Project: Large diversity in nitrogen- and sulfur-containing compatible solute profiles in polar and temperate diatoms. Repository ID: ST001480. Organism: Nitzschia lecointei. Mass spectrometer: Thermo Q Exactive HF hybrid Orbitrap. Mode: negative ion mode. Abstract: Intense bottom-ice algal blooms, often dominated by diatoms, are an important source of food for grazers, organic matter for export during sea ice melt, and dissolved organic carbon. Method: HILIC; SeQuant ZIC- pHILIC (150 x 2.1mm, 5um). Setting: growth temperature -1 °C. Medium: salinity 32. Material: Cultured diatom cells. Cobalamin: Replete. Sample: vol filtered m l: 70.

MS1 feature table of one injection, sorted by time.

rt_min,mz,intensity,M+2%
0.08,100.003,7.0e5,-
0.08,164.082,5.8e5,-
0.08,115.920,4.8e5,-
0.08,118.917,4.2e5,-
0.08,121.028,4.0e5,-
0.08,112.014,3.5e5,-
0.08,73.016,3.0e5,-
0.08,141.019,2.5e5,-
0.08,228.070,2.2e5,-
0.08,227.057,1.1e5,-
0.10,88.003,7.2e5,-
0.10,82.960,7.2e5,-
0.10,155.001,6.4e5,-
0.10,103.003,6.3e5,-
0.10,87.044,5.6e5,-
0.10,112.003,5.4e5,-
0.10,111.008,4.5e5,-
0.10,98.955,4.4e5,-
0.10,99.008,4.1e5,-
0.10,93.033,4.1e5,-
0.10,100.039,4.0e5,-
0.10,87.019,3.7e5,-
0.10,92.049,3.6e5,-
0.10,146.024,3.5e5,-
0.10,139.003,2.1e5,-
0.10,115.039,2.1e5,-
0.10,123.008,2.1e5,-
0.10,125.023,2.0e5,-
0.10,113.023,1.8e5,-
0.10,139.998,1.8e5,-
0.10,127.003,1.5e5,-
0.10,129.018,1.3e5,-
0.10,112.987,1.2e5,-
0.10,95.013,9.6e4,-
0.10,198.023,7.2e4,-
0.10,212.874,6.5e4,-
0.15,114.935,7.1e5,-
0.15,209.949,1.9e5,-
0.15,169.097,1.1e5,-
0.15,95.975,7.5e4,-
0.16,61.017,5.5e5,-
0.16,89.023,1.7e5,-
0.16,61.004,1.6e5,-
0.16,227.510,1.6e5,-
0.18,116.933,3.4e5,-
0.18,283.630,1.0e5,-
0.19,165.019,2.3e5,-
0.19,164.034,1.5e5,-
0.19,239.140,7.0e4,-
0.21,61.027,2.3e5,-
0.21,60.978,1.8e5,-
0.21,227.505,1.7e5,-
0.22,145.051,7.1e5,-
0.22,133.051,6.5e5,-
0.22,120.056,5.8e5,-
0.22,136.051,5.8e5,-
0.22,105.045,5.5e5,-
0.22,121.051,5.4e5,-
0.22,130.040,5.3e5,-
0.22,124.051,4.9e5,-
0.22,148.051,4.8e5,-
0.22,150.066,4.7e5,-
0.22,147.067,4.6e5,-
0.22,186.078,4.5e5,-
0.22,123.067,4.3e5,-
0.22,159.067,4.1e5,-
0.22,163.062,4.1e5,-
0.22,157.051,3.9e5,-
0.22,173.083,3.9e5,-
0.22,111.055,3.8e5,-
0.22,134.035,3.7e5,-
0.22,171.067,3.5e5,-
0.22,118.040,3.2e5,-
0.22,144.056,3.2e5,-
0.22,134.071,2.7e5,-
0.22,198.078,2.1e5,-
0.22,138.019,1.3e5,-
0.24,123.055,4.6e5,-
0.24,110.035,4.3e5,-
0.24,65.997,3.9e5,-
0.24,60.947,3.8e5,-
0.24,138.066,3.5e5,-
0.24,122.035,3.4e5,-
0.24,108.056,2.0e5,-
0.24,206.163,1.2e5,-
0.27,61.036,2.8e5,-
0.29,60.869,5.3e5,-
0.29,61.115,5.2e5,-
0.29,61.998,2.1e5,-
0.30,227.501,1.9e5,-
0.30,115.920,8.4e4,-
0.32,61.027,3.3e5,-
0.33,138.910,1.7e5,-
0.33,283.637,1.2e5,-
0.33,238.128,9.2e4,-
0.35,194.905,6.9e5,-
0.35,215.074,4.2e5,-
0.35,214.080,3.1e5,-
0.37,201.906,1.6e5,-
0.38,195.905,1.4e5,-
0.43,60.974,1.5e5,-
0.43,112.039,8.9e4,-
0.45,272.883,1.4e5,-
0.48,293.176,1.1e5,-
0.49,227.494,1.9e5,-
0.51,132.056,4.4e5,-
0.51,110.035,1.9e5,-
0.51,167.057,8.7e4,-
0.52,61.002,3.5e5,-
0.52,60.979,2.7e5,-
0.52,60.957,2.5e5,-
0.54,61.027,2.2e5,-
0.55,91.021,2.2e5,-
0.57,89.023,1.2e5,-
0.57,118.932,9.8e4,-
0.59,61.004,3.0e5,-
0.59,154.086,1.9e5,-
0.59,84.008,1.5e5,-
0.60,61.115,3.7e5,-
0.60,339.904,1.7e5,-
0.60,114.055,1.1e5,-
0.62,132.056,4.8e5,-
0.62,120.056,4.5e5,-
0.62,167.057,8.5e4,-
0.65,213.074,2.4e5,-
0.65,60.974,1.4e5,-
0.66,227.487,1.4e5,-
0.68,61.010,1.6e5,-
0.70,60.957,2.6e5,-
0.70,283.637,1.3e5,-
0.71,120.056,6.6e5,-
0.73,61.115,5.2e5,-
0.73,60.869,5.0e5,-
0.73,92.024,4.3e5,-
0.74,61.004,1.9e5,-
0.74,124.051,1.4e5,-
0.74,272.884,1.1e5,-
0.76,65.013,7.2e5,-
0.76,82.040,5.9e5,-
0.76,60.869,3.8e5,-
0.76,82.029,3.2e5,-
0.76,65.997,2.8e5,-
0.76,61.027,2.5e5,-
0.76,110.035,2.3e5,-
0.76,111.055,1.9e5,-
0.76,121.040,1.4e5,-
0.76,138.910,1.4e5,-
0.76,87.008,1.3e5,-
0.76,97.040,9.8e4,-
0.76,188.093,9.6e4,-
0.77,61.016,5.2e5,-
0.77,61.005,2.1e5,-
0.79,105.045,3.9e5,-
0.80,107.024,2.1e5,-
0.83,227.483,1.9e5,-
0.85,249.977,7.1e5,-
0.85,195.905,1.2e5,-
0.87,239.140,1.4e5,-
0.87,80.011,1.2e5,-
0.88,89.023,1.2e5,-
0.88,115.039,1.2e5,-
0.90,100.003,7.5e4,-
0.91,100.984,1.3e5,-
0.93,167.057,1.1e5,-
0.96,206.163,1.3e5,-
0.98,91.029,6.4e5,-
0.98,130.040,3.5e5,-
0.98,171.067,1.8e5,-
0.98,124.051,1.7e5,-
0.98,159.067,1.5e5,-
0.98,63.999,1.4e5,-
0.98,122.035,1.1e5,-
0.99,61.005,2.5e5,-
0.99,227.478,1.7e5,-
1.01,61.027,2.9e5,-
1.02,61.010,1.5e5,-
1.04,136.891,1.2e5,-
1.06,61.003,3.9e5,-
1.06,227.474,1.7e5,-
1.10,206.163,1.2e5,-
1.13,120.056,7.0e5,-
1.13,105.045,6.5e5,-
1.13,61.017,6.0e5,-
1.13,131.035,6.0e5,-
1.13,145.051,5.9e5,-
1.13,121.051,5.8e5,-
1.13,130.040,5.8e5,-
1.13,133.051,5.2e5,-
1.13,107.043,4.6e5,-
1.13,136.051,4.4e5,-
1.13,157.051,4.0e5,-
1.13,118.040,3.7e5,-
1.13,147.067,3.6e5,-
1.13,134.035,3.3e5,-
1.13,123.055,3.1e5,-
1.13,148.051,2.4e5,-
1.13,163.062,2.3e5,-
1.15,283.637,1.2e5,-
1.17,61.115,4.9e5,-
1.17,61.004,2.6e5,-
